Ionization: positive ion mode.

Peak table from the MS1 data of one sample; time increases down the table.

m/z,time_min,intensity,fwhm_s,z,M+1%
391.279,12.19,1.6e1,12,-,-
144.964,12.19,1.0e1,11,-,-
454.373,12.19,9.1e0,4,-,-
179.074,12.19,9.1e0,8,-,-
178.988,12.19,9.1e0,5,-,-
183.963,12.19,7.1e0,13,-,-
102.129,12.19,7.1e0,13,-,-
176.953,12.19,5.4e0,9,-,-
286.906,12.21,1.0e1,8,-,-
176.960,12.21,5.1e0,8,-,-
250.865,12.23,1.7e1,7,-,-
111.523,12.23,1.4e1,8,-,-
106.904,12.23,1.0e1,6,-,-
165.983,12.23,7.1e0,7,-,-
100.958,12.24,2.1e1,8,-,-
126.962,12.24,8.9e0,7,-,-
181.922,12.24,8.2e0,7,-,-
335.285,12.24,7.1e0,7,-,-
573.449,12.24,5.1e0,8,-,-
108.904,12.26,8.1e0,7,-,-
185.986,12.29,1.8e1,4,-,-
102.005,12.29,1.0e1,11,-,-
281.049,12.29,9.1e0,6,-,-
149.935,12.31,2.1e1,27,-,-
135.971,12.31,2.0e1,10,-,-
284.909,12.31,1.6e1,8,-,-
153.959,12.31,1.4e1,14,-,-
109.510,12.33,4.1e0,12,-,-
293.883,12.34,1.7e1,35,-,-
109.968,12.36,8.9e0,13,-,-
102.087,12.38,1.0e1,21,-,-
144.986,12.38,9.1e0,9,-,-
440.353,12.38,7.1e0,7,-,-
112.516,12.40,1.6e1,8,-,-
124.959,12.40,1.2e1,16,-,-
110.980,12.40,9.5e0,5,-,-
109.514,12.40,9.1e0,13,-,-
121.958,12.41,9.1e0,14,-,-
183.920,12.41,8.1e0,11,-,-
147.933,12.43,2.1e1,8,-,-
116.968,12.43,2.0e1,7,-,-
252.857,12.43,1.8e1,17,-,-
159.974,12.43,9.1e0,8,-,-
126.966,12.43,8.1e0,11,-,-
102.506,12.45,2.1e1,56,-,-
128.031,12.45,9.5e0,9,-,-
239.888,12.45,6.1e0,14,-,-
112.961,12.46,1.7e1,17,-,-
100.415,12.46,1.1e1,6,-,-
246.874,12.46,8.1e0,7,-,-
273.890,12.46,6.1e0,8,-,-
171.148,12.48,9.1e0,7,-,-
184.925,12.50,1.4e1,14,-,-
223.988,12.50,1.3e1,9,-,-
108.963,12.50,1.3e1,8,-,-
133.929,12.50,1.0e1,8,-,-
183.962,12.50,8.1e0,8,-,-
100.312,12.50,6.8e0,12,-,-
128.958,12.52,1.5e1,10,-,-
396.329,12.52,9.1e0,6,-,-
100.235,12.52,8.1e0,5,-,-
360.811,12.52,6.1e0,6,-,-
108.516,12.53,1.8e1,24,-,-
178.988,12.53,1.4e1,8,-,-
391.810,12.53,1.1e1,8,-,-
215.883,12.53,7.1e0,7,-,-
187.982,12.53,5.1e0,8,-,-
484.380,12.55,1.3e1,7,-,-
135.967,12.57,1.8e1,12,-,-
298.084,12.57,6.1e0,10,-,-
372.104,12.58,1.0e1,6,-,-
274.042,12.58,7.1e0,9,-,-
153.961,12.60,1.4e1,11,-,-
100.437,12.60,1.3e1,12,-,-
250.863,12.62,2.3e1,10,-,-
118.961,12.62,9.5e0,6,-,-
280.167,12.62,8.6e0,6,-,-
498.394,12.62,5.1e0,6,-,-
106.907,12.63,1.0e1,13,-,-
147.938,12.65,2.3e1,6,-,-
100.957,12.65,2.2e1,20,-,-
110.014,12.67,7.1e0,10,-,-
156.989,12.69,2.1e1,14,-,-
112.518,12.70,1.9e1,15,-,-
110.018,12.70,1.1e1,7,-,-
295.877,12.72,1.2e1,9,-,-
102.130,12.72,6.1e0,6,-,-
392.290,12.72,5.1e0,7,-,-
189.922,12.74,1.1e1,13,-,-
119.958,12.77,2.2e1,19,-,-
284.909,12.77,1.6e1,7,-,-
128.957,12.77,1.0e1,5,-,-
109.514,12.77,9.1e0,13,-,-
215.891,12.77,8.2e0,10,-,-
178.992,12.77,7.1e0,7,-,-
125.966,12.79,1.9e1,14,-,-
185.922,12.79,1.3e1,35,-,-
248.862,12.79,9.5e0,11,-,-
113.015,12.80,2.0e1,5,-,-
468.393,12.80,1.1e1,5,-,-
260.888,12.80,1.0e1,10,-,-
108.960,12.80,8.1e0,13,-,-
146.960,12.82,7.8e0,13,-,-
137.962,12.84,2.3e1,10,-,-
254.854,12.84,7.1e0,14,-,-
306.894,12.84,5.1e0,9,-,-
102.095,12.86,8.8e0,14,-,-
171.152,12.87,9.3e0,7,-,-
118.963,12.89,1.1e1,20,-,-
263.895,12.89,9.1e0,6,-,-
101.159,12.89,6.9e0,6,-,-
102.126,12.89,5.1e0,11,-,-
184.926,12.91,1.9e1,17,-,-
100.960,12.92,2.3e1,8,-,-
252.859,12.92,1.6e1,8,-,-
102.007,12.92,1.2e1,18,-,-
113.013,12.94,1.8e1,5,-,-
153.963,12.94,1.4e1,21,-,-
135.970,12.96,2.1e1,53,-,-
281.044,12.96,1.1e1,9,-,-
146.955,12.96,9.1e0,9,-,-
232.171,12.97,1.3e1,6,-,-
100.217,12.97,1.3e1,14,-,-
655.273,12.97,9.1e0,10,-,-
109.515,12.97,8.1e0,7,-,-
100.283,12.97,7.9e0,12,-,-
140.950,12.99,2.4e1,21,-,-
156.984,12.99,1.3e1,7,-,-
242.884,12.99,1.0e1,8,-,-
133.927,12.99,6.1e0,5,-,-
106.903,13.01,8.1e0,10,-,-
391.284,13.03,1.7e1,13,-,-
284.909,13.03,1.3e1,9,-,-
137.964,13.04,2.2e1,52,-,-
144.987,13.04,1.3e1,13,-,-
128.030,13.04,9.1e0,13,-,-
181.929,13.04,9.1e0,8,-,-
223.988,13.06,2.0e1,13,-,-
291.889,13.08,2.3e1,6,-,-
184.922,13.08,1.4e1,10,-,-
183.923,13.08,8.1e0,8,-,-
283.261,13.09,1.3e1,7,-,-
119.954,13.09,1.3e1,7,-,-
108.904,13.09,9.1e0,14,-,-
153.129,13.11,1.2e1,39,-,-
281.054,13.11,1.2e1,13,-,-
172.987,13.13,1.0e1,18,-,-
440.357,13.14,8.0e0,10,-,-
528.396,13.14,7.1e0,6,-,-
250.863,13.16,1.9e1,9,-,-
591.422,13.16,9.1e0,4,-,-
391.811,13.16,8.3e0,18,-,-
170.099,13.16,7.1e0,15,-,-
297.084,13.18,1.9e1,26,-,-
424.352,13.18,1.0e1,8,-,-
655.255,13.18,9.1e0,7,-,-
213.886,13.18,6.1e0,11,-,-
102.090,13.20,1.5e1,22,-,-
106.907,13.20,8.1e0,9,-,-
380.340,13.20,8.1e0,7,-,-
224.986,13.20,6.1e0,8,-,-
396.324,13.21,8.3e0,9,-,-
109.513,13.21,8.1e0,11,-,-
366.375,13.23,1.3e1,9,-,-
125.970,13.25,1.8e1,8,-,-
108.909,13.25,8.1e0,11,-,-
293.880,13.26,1.4e1,7,-,-
600.475,13.26,3.6e0,7,-,-
156.990,13.30,1.3e1,7,-,-
100.319,13.30,1.0e1,6,-,-
102.008,13.30,1.0e1,8,-,-
391.291,13.31,1.7e1,9,-,-
244.881,13.31,1.5e1,9,-,-
153.958,13.31,1.4e1,11,-,-
291.889,13.33,1.8e1,7,-,-
570.447,13.33,1.4e1,11,-,-
248.865,13.33,1.2e1,11,-,-
655.273,13.33,1.1e1,6,-,-
247.872,13.35,1.5e1,7,-,-
172.990,13.37,1.1e1,7,-,-
109.973,13.37,7.9e0,8,-,-
746.553,13.38,1.5e1,6,-,-
161.972,13.40,8.1e0,8,-,-
484.383,13.42,1.4e1,10,-,-
267.895,13.42,9.4e0,11,-,-
113.013,13.43,2.0e1,15,-,-
615.473,13.43,5.1e0,8,-,-
100.960,13.45,2.3e1,46,-,-
100.195,13.47,7.1e0,13,-,-
297.086,13.48,1.8e1,5,-,-
284.915,13.48,1.7e1,11,-,-
128.035,13.48,1.0e1,6,-,-
179.071,13.48,7.1e0,7,-,-
102.127,13.48,6.1e0,10,-,-
252.859,13.50,1.7e1,27,-,-
111.116,13.50,1.3e1,8,-,-
281.048,13.50,1.2e1,8,-,-
111.970,13.50,7.1e0,9,-,-
133.930,13.50,6.1e0,5,-,-
100.864,13.50,5.1e0,9,-,-
